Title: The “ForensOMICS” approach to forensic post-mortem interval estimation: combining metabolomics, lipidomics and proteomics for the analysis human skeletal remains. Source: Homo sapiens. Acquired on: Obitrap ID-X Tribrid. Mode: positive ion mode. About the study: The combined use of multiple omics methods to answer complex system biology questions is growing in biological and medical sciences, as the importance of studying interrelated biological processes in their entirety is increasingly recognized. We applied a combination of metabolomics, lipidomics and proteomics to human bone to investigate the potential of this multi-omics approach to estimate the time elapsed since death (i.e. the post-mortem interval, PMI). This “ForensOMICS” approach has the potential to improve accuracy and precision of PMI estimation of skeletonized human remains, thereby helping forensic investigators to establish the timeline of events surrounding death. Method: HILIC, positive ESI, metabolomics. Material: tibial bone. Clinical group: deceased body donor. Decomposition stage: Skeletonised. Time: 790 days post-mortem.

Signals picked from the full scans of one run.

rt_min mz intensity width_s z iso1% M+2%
5.58 627.435 5.5e4 5 - - -
5.58 611.721 5.1e4 8 - - -
5.58 330.165 4.6e4 11 - - -
5.59 902.626 8.0e4 6 - - -
5.59 600.430 5.2e4 5 - - -
5.63 194.117 1.8e5 12 - - -
5.66 885.547 5.8e4 4 - - -
5.68 173.460 3.0e5 2 - - -
5.68 858.098 2.5e5 4 - - -
5.68 778.044 2.4e5 12 - - -
5.68 572.431 2.4e5 20 - - -
5.68 624.454 2.2e5 5 - - -
5.68 607.093 1.9e5 3 - - -
5.68 721.505 1.8e5 5 - - -
5.68 483.376 1.8e5 16 1 15 -
5.68 550.418 1.8e5 16 - - -
5.68 879.610 1.7e5 12 - - -
5.68 539.382 1.4e5 3 3 51 -
5.68 638.971 1.3e5 5 - - -
5.68 583.074 1.3e5 3 - - -
5.68 627.100 1.2e5 4 - - -
5.68 771.049 1.1e5 3 - - -
5.68 227.150 1.1e5 5 - - -
5.68 923.635 1.1e5 5 1 71 -
5.68 841.522 1.0e5 3 - - -
5.68 125.071 9.9e4 6 - - -
5.68 708.510 9.4e4 12 - - -
5.68 800.559 9.3e4 5 - - -
5.68 396.187 9.2e4 7 - - -
5.68 196.144 9.0e4 6 - - -
5.68 622.395 9.0e4 3 - - -
5.68 653.412 8.8e4 5 - - -
5.68 945.649 8.7e4 5 1 49 -
5.68 413.214 8.4e4 7 - - -
5.68 514.389 8.3e4 3 - - -
5.68 612.759 8.1e4 3 - - -
5.68 528.907 7.2e4 2 - - -
5.68 651.789 7.2e4 4 - - -
5.68 540.446 7.2e4 5 - - -
5.68 735.020 7.2e4 4 - - -
5.68 745.585 6.8e4 3 - - -
5.68 393.209 6.8e4 8 - - -
5.68 866.598 6.1e4 5 - - -
5.68 519.041 6.1e4 2 - - -
5.68 640.401 6.0e4 6 - - -
5.68 510.435 6.0e4 3 - - -
5.68 757.034 6.0e4 11 - - -
5.68 864.036 6.0e4 11 - - -
5.68 909.621 5.1e4 25 - - -
5.68 716.435 5.1e4 20 - - -
5.68 543.339 4.7e4 17 - - -
5.68 595.587 4.6e4 5 - - -
5.68 527.434 4.6e4 7 - - -
5.69 241.203 2.3e5 5 2 31 -
5.69 128.081 1.1e5 6 - - -
5.69 597.750 7.8e4 9 - - -
5.69 316.197 5.7e4 6 - - -
5.72 368.193 2.4e5 8 1 17 -
5.72 413.250 5.4e4 6 - - -
5.74 390.175 1.9e5 8 1 19 -
5.74 426.246 8.9e4 7 - - -
5.75 275.074 1.5e5 6 - - -
5.75 382.208 4.6e4 10 - - -
5.76 194.128 7.0e4 7 - - -
5.77 157.108 1.7e5 6 - - -
5.77 190.118 7.5e4 5 - - -
5.78 231.144 3.3e5 5 1 8 -
5.78 214.118 9.2e4 8 - - -
5.78 356.192 7.2e4 7 - - -
5.78 400.218 6.0e4 9 - - -
5.78 177.102 5.0e4 5 - - -
5.79 146.117 3.3e5 6 - - -
5.79 228.170 5.0e4 8 - - -
5.82 160.108 7.4e4 8 - - -
5.83 173.459 1.9e5 2 - - -
5.83 539.048 1.2e5 5 - - -
5.83 568.399 1.1e5 22 - - -
5.83 641.775 8.6e4 2 - - -
5.83 266.110 7.9e4 5 - - -
5.83 293.112 6.8e4 4 - - -
5.83 187.126 5.9e4 37 - - -
5.83 380.337 4.6e4 6 - - -
5.83 885.547 6.1e4 4 - - -
5.83 624.956 4.9e4 28 - - -
5.83 837.088 4.6e4 14 - - -
5.85 163.122 6.4e4 8 - - -
5.86 116.081 1.4e5 5 - - -
5.87 358.208 8.4e4 9 - - -
5.89 314.153 4.6e4 5 - - -
5.91 357.176 1.0e5 7 - - -
5.92 335.132 3.3e5 6 1 9 -
5.92 313.150 2.8e5 7 - - -
5.92 173.460 2.2e5 3 - - -
5.92 800.057 2.0e5 4 - - -
5.92 592.418 2.0e5 10 3 94 -
5.92 814.574 1.9e5 18 2 57 -
5.92 477.309 1.7e5 13 - - -
5.92 521.334 1.7e5 13 - - -
5.92 491.875 1.6e5 10 - - -
5.92 563.736 1.6e5 5 - - -
5.92 621.769 1.6e5 3 - - -
5.92 369.177 1.6e5 11 1 19 -
5.92 696.436 1.5e5 77 - - -
5.92 822.070 1.5e5 22 - - -
5.92 386.203 1.5e5 10 - - -
5.92 844.083 1.4e5 4 - - -
5.92 744.581 1.4e5 3 - - -
5.92 682.997 1.3e5 9 - - -
5.92 923.636 1.3e5 3 1 50 -
5.92 705.010 1.2e5 15 - - -
5.92 594.945 1.2e5 4 - - -
5.92 612.425 1.2e5 3 - - -
5.92 524.707 1.1e5 3 - - -
5.92 793.062 1.1e5 6 - - -
5.92 577.867 1.1e5 5 - - -
5.92 371.227 1.1e5 16 - - -
5.92 539.281 1.0e5 27 1 34 -
5.92 656.785 1.0e5 2 - - -
5.92 636.445 1.0e5 2 - - -
5.92 651.454 1.0e5 3 - - -
5.92 598.419 9.6e4 3 - - -
5.92 305.156 9.2e4 14 - - -
5.92 833.637 8.9e4 3 - - -
5.92 614.482 8.5e4 3 - - -
5.92 865.594 8.4e4 11 - - -
5.92 452.394 8.4e4 27 - - -
5.92 120.055 8.1e4 7 - - -
5.92 464.430 8.0e4 5 - - -
5.92 637.114 7.7e4 3 - - -
5.92 887.608 7.7e4 5 - - -
5.92 453.416 7.2e4 3 - - -
5.92 371.203 7.1e4 4 - - -
5.92 282.144 6.5e4 8 - - -
5.92 666.468 6.4e4 4 - - -
5.92 554.392 5.9e4 6 - - -
5.92 670.087 5.9e4 3 - - -
5.92 658.508 5.7e4 12 - - -
5.92 226.118 5.7e4 6 - - -
5.92 198.123 5.4e4 6 - - -
5.92 481.240 5.4e4 5 - - -
5.92 584.472 5.2e4 12 - - -
5.92 223.068 5.2e4 24 - - -
5.92 597.511 5.2e4 4 - - -
5.92 580.929 4.8e4 7 - - -
5.92 351.106 4.6e4 6 - - -
5.92 526.297 4.6e4 8 - - -
5.94 427.218 8.5e4 6 - - -
5.94 498.266 5.6e4 10 - - -
5.95 408.185 1.7e5 10 - - -
5.95 451.179 1.2e5 6 - - -
5.96 429.197 9.6e4 7 - - -
5.99 777.542 3.3e5 12 - - -
5.99 364.150 2.0e5 10 - - -
5.99 821.568 1.8e5 10 - - -
5.99 636.778 1.7e5 5 - - -
5.99 231.144 1.5e5 6 - - -
5.99 549.061 1.4e5 5 - - -
5.99 538.344 1.4e5 6 - - -
5.99 467.300 1.3e5 11 - - -
5.99 866.096 1.2e5 6 - - -
5.99 902.125 1.2e5 14 - - -
5.99 616.958 1.2e5 13 - - -
5.99 680.476 8.6e4 9 - - -
5.99 946.151 8.5e4 7 - - -
5.99 292.126 8.5e4 9 - - -
5.99 597.749 8.4e4 11 - - -
5.99 156.101 7.0e4 9 - - -
5.99 431.261 6.7e4 6 - - -
5.99 695.509 6.3e4 15 - - -
5.99 379.249 6.0e4 18 - - -
5.99 739.534 5.5e4 5 - - -
5.99 274.273 5.5e4 14 - - -
5.99 642.110 5.5e4 4 - - -
5.99 176.102 5.1e4 5 - - -
5.99 386.132 4.8e4 12 - - -
5.99 103.955 4.7e4 10 - - -
5.99 641.538 4.7e4 22 - - -
6.01 578.369 6.8e4 3 - - -
6.01 624.956 6.8e4 17 - - -
6.01 665.795 6.4e4 10 - - -
6.01 423.776 5.5e4 11 - - -
6.01 967.663 4.7e4 20 2 139 -
6.02 770.548 2.5e5 15 - - -
6.02 857.597 2.2e5 14 - - -
6.02 304.299 1.8e5 16 1 26 -
6.02 580.428 1.4e5 12 - - -
6.02 433.283 1.2e5 51 - - -
6.02 270.144 1.1e5 6 - - -
6.02 901.623 1.1e5 10 - - -
6.02 598.084 7.7e4 20 - - -
6.02 394.352 7.6e4 6 - - -
6.02 349.183 7.4e4 11 - - -
6.02 690.995 6.2e4 24 - - -
6.02 365.155 5.4e4 13 - - -
6.02 489.816 5.1e4 3 - - -
6.02 578.746 4.7e4 19 - - -
6.03 564.357 3.3e5 17 - - -
6.03 608.384 2.4e5 56 1 36 -
6.03 792.561 2.4e5 11 - - -
6.03 799.555 2.1e5 12 - - -
